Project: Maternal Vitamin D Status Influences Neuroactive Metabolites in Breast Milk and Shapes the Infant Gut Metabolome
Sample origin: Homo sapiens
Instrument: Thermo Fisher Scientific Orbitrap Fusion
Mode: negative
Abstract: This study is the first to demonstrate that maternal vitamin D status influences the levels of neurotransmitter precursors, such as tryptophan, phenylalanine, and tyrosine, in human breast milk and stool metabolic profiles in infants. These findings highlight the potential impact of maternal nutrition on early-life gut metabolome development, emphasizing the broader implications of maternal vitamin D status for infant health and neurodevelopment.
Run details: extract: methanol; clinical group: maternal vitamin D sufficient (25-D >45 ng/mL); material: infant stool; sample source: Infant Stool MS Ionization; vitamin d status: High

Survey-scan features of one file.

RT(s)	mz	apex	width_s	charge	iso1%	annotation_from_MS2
217	116.9285	5.6e5	8	-	-
220	111.0199	2.3e5	2	-	-
221	116.9285	6.6e5	2	-	-
222	135.0312	2.3e5	3	-	-
223	133.0142	1.5e5	2	-	-
223	167.0211	1.6e5	8	1	5
224	147.0299	1.0e6	3	-	-	C5H7O5-
225	277.9366	1.6e5	16	1	8
227	133.0142	1.5e5	17	-	-
228	116.9285	6.8e5	3	-	-
229	135.0312	1.8e6	7	-	-	C5H3N4O-
229	129.0193	2.8e5	6	1	6
229	147.0299	1.4e6	3	1	0	C5H7O5-
229	116.9285	7.4e5	7	-	-
230	147.0299	1.4e6	5	1	0	C5H7O5-
232	135.0312	1.8e6	10	1	5	C5H3N4O-
236	129.0193	1.6e5	7	-	-
240	180.0666	8.4e5	16	-	-
240	116.9285	7.2e5	3	-	-
240	290.0881	4.6e5	32	1	11
240	160.0615	1.4e5	2	-	-
243	116.9285	6.9e5	4	-	-
244	116.9285	7.5e5	11	-	-
246	116.9285	7.7e5	2	-	-
247	128.0353	4.8e5	3	1	6
248	151.0261	1.4e5	5	-	-
250	128.0353	1.1e6	3	-	-
251	160.0615	3.9e5	20	-	-	C6H10NO4-
252	151.0261	5.3e5	3	-	-
252	168.9894	5.0e5	112	-	-
255	151.0261	1.2e6	2	-	-
256	116.9285	7.0e5	5	-	-
257	128.0353	2.2e6	2	1	6	C5H6NO3-
258	128.0353	2.2e6	3	1	0	C5H6NO3-
261	128.0353	2.1e6	7	-	-	C5H6NO3-
261	151.0261	2.6e6	6	1	6
261	145.0142	5.1e5	5	-	-
264	151.0261	2.6e6	4	-	-
265	145.0142	8.9e5	4	-	-
267	128.0353	1.5e6	8	-	-
267	101.0243	1.6e5	3	-	-	C4H5O3-
267	151.0261	2.5e6	9	1	6
270	166.0179	9.6e5	15	1	5
272	101.0243	2.4e5	5	-	-	C4H5O3-
274	128.0353	6.6e5	3	-	-
275	145.0142	1.7e6	10	-	-	C5H5O5-
275	289.9367	1.9e5	17	-	-
276	101.0243	2.5e5	8	-	-	C4H5O3-
277	145.0142	1.6e6	3	-	-	C5H5O5-
277	151.0261	1.2e6	5	-	-
277	117.0192	6.2e5	3	-	-
282	315.9520	2.2e5	17	1	7
286	117.0193	4.5e6	2	-	-	C4H5O4-
286	188.0564	2.4e6	26	1	0	N-acetyl-dl-glutamic acid, C7H11NO5 [M-H]-
286	189.0598	1.9e5	25	-	-
286	128.0352	1.4e5	5	-	-
289	117.0192	6.1e6	5	-	-	C4H5O4-
292	117.0192	6.5e6	5	1	5	C4H5O4-
295	117.0192	6.8e6	3	-	-	C4H5O4-
297	168.9894	4.4e5	7	-	-
300	145.0142	2.9e5	7	-	-
301	117.0192	5.8e6	4	-	-
301	168.9894	4.5e5	4	-	-
301	175.0248	1.6e5	4	-	-
302	287.9574	7.3e5	29	1	8
302	288.9653	2.1e5	28	-	-
303	216.9443	2.0e5	40	1	5
304	550.2012	1.5e5	30	-	-
307	116.9287	6.6e5	4	-	-
310	116.9286	7.1e5	4	-	-
314	175.0248	4.3e5	29	1	7	Tricarballylic acid, C6H8O6 [M-H]-
314	261.9418	3.0e5	45	-	-
319	117.0193	1.2e6	2	-	-
319	116.9285	6.9e5	4	-	-
321	117.0193	9.5e5	2	-	-
328	205.0353	1.5e5	40	-	-
329	117.0192	4.1e5	6	-	-
331	478.1798	3.5e5	36	-	-
332	116.9285	7.1e5	6	-	-
335	117.0192	2.9e5	2	-	-
337	116.9285	7.1e5	11	-	-
337	117.0192	2.9e5	4	-	-
341	117.0192	2.6e5	1	-	-
345	117.0192	2.5e5	4	-	-
350	117.0192	2.3e5	3	-	-
351	116.9285	7.0e5	4	-	-
352	116.9285	6.8e5	4	-	-
353	117.0192	2.3e5	4	-	-
355	117.0192	2.2e5	2	-	-
360	117.0192	2.1e5	5	-	-
364	116.9285	6.8e5	5	-	-
364	117.0192	2.1e5	7	-	-
373	116.9285	6.5e5	4	-	-
375	117.0192	1.9e5	5	-	-
377	117.0192	1.8e5	3	-	-
383	116.9285	6.6e5	5	-	-
383	117.0192	2.0e5	7	-	-
385	117.0192	1.9e5	4	-	-
390	116.9285	6.3e5	3	-	-
392	117.0192	1.8e5	6	-	-
393	116.9285	6.3e5	7	-	-
398	116.9285	5.5e5	3	-	-
398	117.0193	1.6e5	2	-	-
399	116.9284	6.1e5	2	-	-
399	117.0192	1.6e5	3	-	-
402	116.9285	6.0e5	9	-	-
403	117.0192	1.5e5	8	-	-
410	117.0193	1.4e5	3	-	-
412	116.9285	5.6e5	4	-	-
414	116.9285	5.6e5	3	-	-
416	116.9285	5.3e5	2	-	-
417	116.9285	5.5e5	3	-	-
418	116.9286	5.1e5	2	-	-
420	116.9285	5.4e5	4	-	-
423	116.9285	5.2e5	2	-	-
425	233.0667	7.5e5	31	1	10
425	116.9285	5.3e5	2	-	-
426	116.9285	5.2e5	2	-	-
426	116.9285	4.9e5	4	-	-
427	116.9285	5.3e5	2	-	-
429	116.9285	5.0e5	3	-	-
430	116.9284	5.2e5	6	-	-
437	116.9285	5.2e5	2	-	-
443	116.9285	5.1e5	4	-	-
445	116.9285	5.1e5	4	-	-
446	352.8532	1.4e5	172	-	-
453	116.9285	5.2e5	4	-	-
455	116.9285	5.0e5	4	-	-
460	116.9285	5.0e5	6	-	-
463	116.9285	4.7e5	4	-	-
471	116.9285	4.6e5	4	-	-
475	116.9285	4.5e5	3	-	-
492	116.9285	4.2e5	4	-	-
496	116.9284	4.1e5	5	-	-
497	147.0662	1.4e5	8	-	-	C6H11O4-
499	116.9284	3.9e5	4	-	-
500	147.0662	1.4e5	2	-	-	C6H11O4-
501	116.9285	3.6e5	2	-	-
502	147.0662	1.4e5	4	-	-	C6H11O4-
505	158.0823	1.4e5	8	-	-
506	116.9285	3.6e5	4	-	-
508	116.9285	3.7e5	4	-	-
511	233.0667	5.5e5	34	-	-
513	308.9940	1.4e5	44	-	-
522	116.9285	3.4e5	3	-	-
523	180.0527	1.8e5	30	-	-	C6H6N5O2-
523	310.0018	1.5e5	40	-	-
525	116.9285	3.4e5	2	-	-
529	116.9285	3.5e5	17	-	-
543	116.9285	3.2e5	5	-	-
547	116.9285	3.1e5	4	-	-
551	116.9285	3.1e5	4	-	-
558	116.9285	2.9e5	3	-	-
564	116.9285	2.7e5	2	-	-
567	116.9285	2.9e5	5	-	-
569	116.9285	2.6e5	3	-	-
574	245.1143	4.2e5	28	-	-
578	116.9285	2.8e5	4	-	-
579	116.9285	2.8e5	3	-	-
581	158.0823	1.4e5	6	-	-
591	116.9284	2.9e5	11	-	-
595	116.9285	2.7e5	2	-	-
600	116.9285	2.7e5	4	-	-
602	158.0823	1.4e5	9	-	-
609	116.9285	2.9e5	4	-	-
614	116.9285	2.7e5	4	-	-
616	158.0823	1.5e5	9	-	-
616	116.9285	3.0e5	5	-	-
622	116.9284	3.0e5	2	-	-
627	158.0823	1.4e5	8	-	-
627	116.9285	3.0e5	6	-	-
632	116.9285	2.9e5	5	-	-
636	116.9285	2.9e5	5	-	-
641	116.9284	3.0e5	2	-	-
642	116.9285	2.9e5	3	-	-
642	158.0823	1.4e5	5	-	-
645	165.0418	1.5e5	9	-	-
647	116.9284	3.1e5	12	-	-
649	116.9285	2.9e5	4	-	-
653	277.1193	2.2e5	19	-	-
656	274.0934	2.0e5	13	-	-
662	116.9284	3.1e5	10	-	-
662	287.0885	1.8e5	9	1	14
666	168.9894	5.7e5	388	-	-
666	158.0823	1.4e5	5	-	-
667	116.9285	3.2e5	4	-	-
669	131.0349	3.4e5	6	1	6
673	158.0823	2.3e5	6	-	-
675	116.9285	3.2e5	10	-	-
676	229.1194	1.9e5	10	1	12
679	158.0823	4.3e5	11	1	7
679	116.9284	3.2e5	2	-	-
679	477.1725	3.5e5	10	-	-
685	116.9285	3.4e5	4	-	-
687	116.9285	3.2e5	3	-	-
690	225.0881	2.1e5	10	1	11
693	168.9894	5.1e5	5	-	-
694	215.0562	2.2e5	12	-	-
696	218.1033	5.3e6	9	1	10
696	437.2138	2.8e5	7	-	-	C18H33N2O10-
702	203.0824	3.3e6	9	1	12
703	407.1720	2.8e5	7	1	24
705	254.0704	2.1e6	13	1	9
710	116.9284	3.4e5	6	-	-
712	158.0823	1.5e5	8	-	-
714	145.9307	1.4e5	11	-	-
716	247.1088	1.9e5	9	1	13
718	158.0823	1.4e5	5	-	-
720	116.9285	3.5e5	4	-	-
721	116.9285	3.6e5	7	-	-
722	158.0823	1.4e5	9	-	-
723	115.0400	1.6e5	5	-	-
726	309.9529	1.5e5	9	1	10
727	165.0306	1.2e6	9	1	8	C7H5N2O3-
728	115.0400	4.7e5	8	-	-
729	116.9285	3.4e5	2	-	-
729	243.1350	2.6e5	9	1	12
729	145.0506	2.4e5	7	-	-	C6H9O4-
730	324.0228	4.4e5	8	1	12
731	117.0556	5.4e5	4	-	-
731	145.0506	2.5e5	3	-	-	C6H9O4-
733	216.0877	2.1e5	9	1	9
734	323.0374	7.3e5	12	1	10
734	474.1728	2.5e5	9	1	19
736	117.0556	2.9e6	5	1	7	C5H9O3-
737	117.0556	3.3e6	8	1	6	C5H9O3-
737	259.1300	1.1e6	10	1	12	C11H19N2O5-
737	261.9782	1.9e5	12	1	8
737	288.0301	1.8e5	7	1	10
738	115.0400	7.0e5	12	-	-
738	345.1299	5.9e5	9	1	14
738	232.1190	1.8e5	9	1	11
740	115.0401	6.8e5	3	1	7
743	115.0401	5.9e5	3	-	-
743	149.0277	2.6e5	4	-	-
745	117.0556	9.7e5	4	-	-
745	145.0506	2.3e5	11	-	-
745	158.0823	1.4e5	7	-	-
751	181.0506	1.3e6	9	1	10
751	115.0400	2.5e5	2	-	-
753	115.0400	2.1e5	2	-	-
754	293.1143	9.0e5	9	1	16	C14H17N2O5-
756	116.9285	3.9e5	5	-	-
759	222.0772	2.6e5	8	-	-
763	116.0716	1.9e5	7	-	-
764	158.0823	2.3e6	8	1	8
764	287.1248	1.7e5	9	-	-
767	215.0561	1.8e5	9	-	-
768	216.0877	2.9e5	8	1	11
768	431.2219	2.9e5	10	-	-
770	190.0544	1.2e6	8	1	8	N-acetyl-dl-methionine, C7H13NO3S [M-H]-
771	116.9285	3.9e5	4	-	-
774	116.9285	4.0e5	5	-	-
775	138.0560	1.8e5	8	1	8	C7H8NO2-
776	145.9308	1.5e5	39	-	-
777	116.9285	4.0e5	3	-	-
777	363.1194	4.3e5	9	1	19
779	421.1363	2.9e5	9	1	23	C18H21N4O8-
779	207.9312	1.5e5	82	-	-
780	145.9308	1.5e5	36	1	3
784	235.9261	9.7e5	96	1	4
784	116.9285	4.1e5	4	-	-
789	116.9285	4.0e5	5	-	-
789	175.0612	2.6e5	10	1	9	2-Isopropylmalic acid, C7H12O5 [M-H]-
791	341.0669	2.4e5	9	1	12
793	374.1639	2.0e5	9	1	19
798	605.2976	4.8e5	11	1	38
801	427.2335	1.4e5	9	1	27
806	377.1351	4.9e5	9	1	19
806	321.1453	1.9e5	9	1	16
806	466.2346	1.6e6	12	1	29	C26H32N3O5-
806	116.9285	3.9e5	3	-	-
814	116.9285	4.0e5	11	-	-
815	168.9894	6.1e5	163	-	-
815	241.1194	1.4e5	9	1	12
817	522.1665	2.4e5	9	1	25
817	116.9285	4.0e5	2	-	-
819	158.0823	1.6e5	35	-	-
819	116.9285	4.0e5	10	-	-
819	172.0979	1.6e5	9	-	-	C8H14NO3-
828	259.1452	2.4e5	9	1	14
828	321.1453	2.8e6	9	1	17	C16H21N2O5-
828	367.1506	1.9e5	9	1	20
828	277.1557	1.6e5	9	1	17
831	217.1081	3.3e5	9	1	11
832	190.9284	4.4e5	2	1	3
832	146.9386	2.8e5	2	-	-
832	336.8584	1.8e5	2	-	-
833	172.0979	7.1e5	9	1	9
835	503.2797	1.6e5	8	1	27
836	589.3028	6.0e6	10	1	37
836	132.0746	1.8e5	2	-	-
837	230.1034	1.9e5	9	1	11
837	131.0713	4.8e6	3	-	-
841	188.0353	2.1e5	11	-	-	C10H6NO3-
843	131.0714	1.5e7	6	1	7	C6H11O3-
843	316.0612	4.8e5	10	1	12
843	263.1501	1.6e5	8	-	-
844	131.0714	1.5e7	5	1	6	C6H11O3-
846	121.0294	5.8e5	4	1	9
847	275.9937	2.5e5	15	1	9
847	121.0294	6.2e5	5	1	8
848	422.1753	1.8e5	11	1	23
850	173.0819	6.5e5	8	1	8
854	317.1140	3.8e5	9	1	18
857	305.1505	1.1e6	12	1	17
858	183.0663	7.0e5	8	1	11	C9H11O4-
861	455.1683	5.4e5	10	1	24	C21H23N6O6-
863	246.0772	2.3e5	8	1	14
864	264.0878	9.0e5	8	1	14
866	131.0713	5.3e5	2	-	-
868	319.1296	4.8e5	9	1	18
869	235.9261	7.5e5	154	-	-
869	168.9893	6.0e5	26	-	-
869	335.1610	1.6e5	10	1	18
874	206.0822	2.0e6	8	1	13	C11H13NO3 [M-H]-
874	544.3393	2.1e5	9	1	34
877	317.1140	3.1e5	10	1	16
878	309.9780	1.9e5	9	-	-
879	165.0557	6.0e6	8	1	10	3-phenyllactic acid, C9H10O3 [M-H]-
879	147.0451	4.1e5	8	1	9
883	245.0932	3.2e5	8	1	14
885	319.1296	3.6e5	11	1	17
885	158.0823	1.4e5	57	-	-
887	204.0665	9.6e5	8	1	12
888	171.0662	1.4e5	12	1	8	C8H11O4-
892	511.2847	3.7e5	9	1	28
895	469.2806	1.4e5	10	1	28	C25H41O8-
896	487.2847	1.4e5	9	1	22
896	317.1140	1.4e5	10	-	-
900	484.2089	1.6e5	14	-	-
900	158.0823	1.5e5	151	-	-
903	187.0976	8.3e5	8	1	11	Azelaic acid, C9H16O4 [M-H]-
903	116.9285	3.8e5	163	-	-
906	168.9894	6.3e5	39	-	-
914	255.1140	2.3e5	10	1	15
915	467.2650	7.0e5	9	1	29
917	129.0557	1.0e6	5	-	-
917	331.1297	1.8e5	8	1	17
919	257.1296	2.3e5	12	-	-
920	317.1504	3.0e6	18	1	20
920	144.0455	1.3e6	4	1	9	C9H6NO-
926	421.2594	2.2e5	9	1	27
926	129.0557	2.9e6	10	1	7	C6H9O3-
928	469.2266	1.7e5	57	1	34
930	168.9894	5.9e5	14	-	-
934	464.1861	2.8e5	10	1	21
939	423.2750	1.4e6	9	1	27
939	469.2806	5.4e6	9	1	29
940	587.2871	5.5e5	13	1	36
942	129.0557	1.5e6	4	-	-
945	553.3384	3.1e5	12	1	33
947	129.0557	4.1e6	12	1	7	C6H9O3-
947	168.9894	5.9e5	15	-	-
948	467.2651	5.4e5	9	1	27
949	319.9831	2.5e5	16	1	8
949	131.0713	2.2e5	99	-	-
953	468.2140	5.4e5	11	1	25
955	168.9894	6.0e5	7	-	-
955	201.1133	4.6e5	8	1	10
957	129.0557	1.3e6	5	-	-
960	267.1603	2.2e5	8	-	-
962	497.3120	7.9e5	8	1	30
963	495.2964	4.8e5	9	1	32
965	421.2594	1.4e5	10	1	28
971	607.3133	8.3e5	18	1	37
974	480.2140	2.4e5	12	1	28
976	129.0557	2.4e5	71	-	-	C6H9O3-
977	469.2807	2.4e6	8	1	29	C25H41O8-
983	451.2700	3.0e5	15	1	29
984	499.3277	1.6e5	9	1	33
985	168.9894	6.3e5	30	-	-
987	487.2371	7.2e5	31	1	28
987	482.2297	1.7e5	9	1	29
988	511.3277	3.0e5	10	1	32
990	509.3120	2.5e5	9	1	29
996	423.2750	7.2e5	14	1	26
997	447.2387	3.4e5	8	1	28
998	497.3121	3.5e5	9	1	30
999	163.0401	2.1e5	19	-	-	C9H7O3-
1001	453.2857	1.6e6	9	1	28
1001	215.1288	2.7e5	8	1	11
1002	499.3277	1.6e6	9	1	31
1008	451.2701	2.8e6	9	1	28
1009	469.2806	3.2e5	10	1	27	C25H41O8-
1009	610.3591	7.0e5	8	1	37
1009	405.2644	6.9e5	9	1	26	C24H37O5-
1009	163.0401	2.5e5	12	-	-	C9H7O3-
1009	466.1982	1.4e5	11	1	27
1011	536.3230	7.4e5	8	1	30
1012	605.2977	3.1e5	19	1	37
1015	163.0401	2.5e5	6	-	-
1016	513.3434	4.5e5	10	-	-
1018	522.3073	3.7e5	8	1	32
1020	116.9285	3.1e5	34	-	-
1020	387.1558	2.3e5	22	1	22	C20H23N2O6-
1021	352.0278	1.5e5	90	-	-
1022	168.9894	6.6e5	41	-	-
1022	403.2487	2.1e5	7	1	28
1023	449.2544	4.8e5	9	1	27
